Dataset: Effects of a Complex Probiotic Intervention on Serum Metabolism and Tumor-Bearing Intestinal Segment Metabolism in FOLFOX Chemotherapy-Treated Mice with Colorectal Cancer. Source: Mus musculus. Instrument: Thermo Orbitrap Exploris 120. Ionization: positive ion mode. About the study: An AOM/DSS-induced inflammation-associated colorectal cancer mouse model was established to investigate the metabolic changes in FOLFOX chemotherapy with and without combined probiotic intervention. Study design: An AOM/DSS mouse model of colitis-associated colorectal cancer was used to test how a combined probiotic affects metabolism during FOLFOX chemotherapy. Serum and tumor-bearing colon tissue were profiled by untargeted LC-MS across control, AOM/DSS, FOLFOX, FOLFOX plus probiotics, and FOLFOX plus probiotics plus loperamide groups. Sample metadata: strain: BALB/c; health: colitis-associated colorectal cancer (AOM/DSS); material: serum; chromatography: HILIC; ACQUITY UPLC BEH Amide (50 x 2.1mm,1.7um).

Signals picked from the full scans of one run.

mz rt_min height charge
74.096 0.24 1.7e7 -
255.065 0.24 6.0e6 -
134.060 0.25 2.6e7 1
663.454 0.26 2.9e7 1
628.195 0.26 2.2e7 1
680.481 0.26 2.2e7 1
704.212 0.26 1.2e7 -
736.544 0.26 1.1e7 -
554.176 0.26 1.1e7 -
708.512 0.26 8.4e6 -
536.166 0.26 8.2e6 -
371.101 0.26 7.3e6 -
944.771 0.26 6.7e6 1
610.185 0.26 4.5e6 1
918.755 0.26 4.0e6 1
369.352 0.27 8.8e7 1
429.373 0.27 8.5e7 1
636.556 0.27 4.1e7 1
634.541 0.27 3.3e7 1
896.770 0.27 2.3e7 1
610.541 0.27 2.2e7 1
898.785 0.27 2.1e7 1
445.368 0.27 1.8e7 1
658.541 0.27 1.8e7 1
872.770 0.27 1.6e7 1
638.572 0.27 1.5e7 1
920.770 0.27 1.3e7 1
682.541 0.27 1.2e7 1
684.556 0.27 1.1e7 1
660.556 0.27 1.0e7 1
922.784 0.27 9.1e6 1
612.557 0.27 9.1e6 1
946.785 0.27 7.9e6 1
690.619 0.27 7.8e6 -
894.755 0.27 7.3e6 1
870.755 0.27 7.3e6 1
632.525 0.27 5.5e6 -
698.608 0.27 5.4e6 1
662.572 0.27 4.9e6 -
367.336 0.27 4.3e6 1
722.609 0.27 4.2e6 1
383.331 0.27 4.0e6 -
738.603 0.27 3.9e6 -
754.597 0.27 3.9e6 -
686.570 0.27 3.8e6 -
663.573 0.27 3.7e6 -
656.525 0.27 3.7e6 -
664.586 0.27 3.5e6 -
337.274 0.27 3.4e6 -
339.289 0.27 3.3e6 -
338.342 0.28 2.3e8 -
538.519 0.28 3.2e7 -
282.279 0.28 2.3e7 -
354.337 0.28 2.1e7 -
520.509 0.28 1.7e7 -
352.321 0.28 1.6e7 -
228.196 0.28 4.2e6 -
226.180 0.28 3.8e6 -
415.212 0.29 1.8e8 1
280.263 0.29 1.3e7 -
282.227 0.30 5.3e6 -
340.269 0.30 3.5e6 -
758.569 0.31 1.5e9 1
786.600 0.31 7.5e8 1
782.569 0.31 5.5e8 1
806.569 0.31 3.3e8 1
810.600 0.31 3.3e8 1
784.583 0.31 2.9e8 1
834.600 0.31 9.4e7 1
832.584 0.31 3.8e7 1
772.584 0.31 3.7e7 1
800.615 0.31 1.8e7 1
87.512 0.31 1.8e7 -
756.553 0.31 1.8e7 1
89.619 0.31 1.6e7 -
90.067 0.31 1.6e7 -
796.584 0.31 1.5e7 1
87.064 0.31 1.3e7 -
768.590 0.31 1.3e7 1
84.510 0.31 1.2e7 -
794.605 0.31 1.2e7 1
87.177 0.31 1.0e7 -
766.574 0.31 9.6e6 -
89.731 0.31 8.5e6 -
792.590 0.31 7.8e6 -
90.179 0.31 7.4e6 -
776.559 0.31 6.4e6 1
84.621 0.31 6.1e6 -
732.553 0.31 5.9e6 1
744.553 0.31 5.8e6 1
798.595 0.31 5.6e6 1
796.621 0.31 5.5e6 1
87.288 0.31 5.2e6 -
824.615 0.31 5.1e6 1
830.568 0.31 5.1e6 -
831.572 0.31 4.6e6 -
748.528 0.31 4.3e6 1
820.584 0.31 4.2e6 1
744.591 0.31 4.1e6 1
92.734 0.31 3.9e6 -
746.568 0.31 3.8e6 1
184.073 0.31 3.7e6 -
790.573 0.31 3.7e6 -
89.843 0.31 3.7e6 -
734.569 0.32 4.2e7 1
780.551 0.32 2.5e7 1
796.525 0.32 1.3e7 1
746.606 0.32 7.6e6 1
804.551 0.32 7.4e6 1
752.559 0.32 4.2e6 1
778.573 0.32 3.9e6 1
820.525 0.32 3.9e6 1
807.636 0.34 9.7e6 1
824.556 0.34 9.2e6 1
805.622 0.34 4.8e6 -
813.683 0.35 1.7e7 1
703.574 0.35 1.3e7 1
811.667 0.35 8.2e6 1
237.169 0.37 4.8e6 1
169.076 0.39 7.5e7 1
171.092 0.39 3.2e7 1
203.081 0.39 9.8e6 1
130.065 0.39 4.7e6 1
191.081 0.39 4.5e6 1
319.227 0.40 2.4e7 1
223.154 0.40 1.2e7 1
301.216 0.40 1.1e7 1
343.226 0.40 6.2e6 -
341.209 0.40 6.2e6 1
174.079 0.40 4.3e6 -
173.071 0.41 1.0e8 1
175.086 0.41 1.8e7 1
303.232 0.41 1.7e7 1
429.373 0.41 5.8e6 1
738.532 0.41 4.4e6 -
327.232 0.41 3.9e6 1
189.148 0.41 3.4e6 -
505.306 0.41 3.3e6 -
158.060 0.41 3.3e6 1
209.138 0.42 1.0e7 1
288.290 0.42 8.1e6 -
902.575 0.42 5.0e6 1
274.274 0.44 1.5e8 1
318.300 0.44 1.0e8 -
362.326 0.44 2.4e7 1
810.680 0.44 1.4e7 -
802.621 0.44 4.9e6 -
354.264 0.44 4.1e6 -
700.572 0.45 3.4e7 -
74.096 0.45 1.8e7 -
195.123 0.46 3.5e7 1
703.575 0.46 1.4e7 1
217.105 0.46 7.4e6 1
807.637 0.46 5.5e6 1
406.352 0.46 5.0e6 -
240.180 0.46 4.1e6 -
218.092 0.46 3.5e6 1
123.055 0.47 5.2e7 1
127.080 0.47 3.2e7 1
813.684 0.47 1.4e7 1
239.149 0.47 8.7e6 1
811.669 0.47 6.3e6 1
151.096 0.47 5.3e6 -
253.143 0.47 4.7e6 1
218.211 0.47 3.3e6 -
282.279 0.48 1.1e7 1
300.290 0.48 1.1e7 1
283.175 0.48 3.9e6 1
344.228 0.50 9.3e6 1
327.201 0.50 3.7e6 1
388.254 0.51 1.4e7 1
344.189 0.52 3.8e6 1
846.637 0.53 2.0e7 1
432.280 0.53 1.3e7 1
876.683 0.53 6.2e6 1
874.667 0.53 5.6e6 1
878.699 0.53 4.8e6 1
872.652 0.53 3.8e6 1
818.605 0.55 4.5e7 1
820.621 0.55 3.0e7 1
848.652 0.55 2.5e7 1
822.636 0.55 1.8e7 1
824.653 0.55 1.8e7 1
804.590 0.55 1.5e7 1
854.568 0.55 1.5e7 1
476.306 0.55 9.7e6 1
816.589 0.55 8.5e6 1
862.629 0.55 8.0e6 1
852.684 0.55 6.3e6 1
791.617 0.55 5.5e6 -
834.599 0.56 5.1e8 1
832.584 0.56 1.8e8 1
794.605 0.56 5.4e7 1
766.574 0.56 5.2e7 1
792.589 0.56 2.9e7 1
776.558 0.56 2.9e7 1
796.621 0.56 2.7e7 1
790.573 0.56 2.6e7 1
830.567 0.56 2.4e7 1
92.845 0.56 1.3e7 -
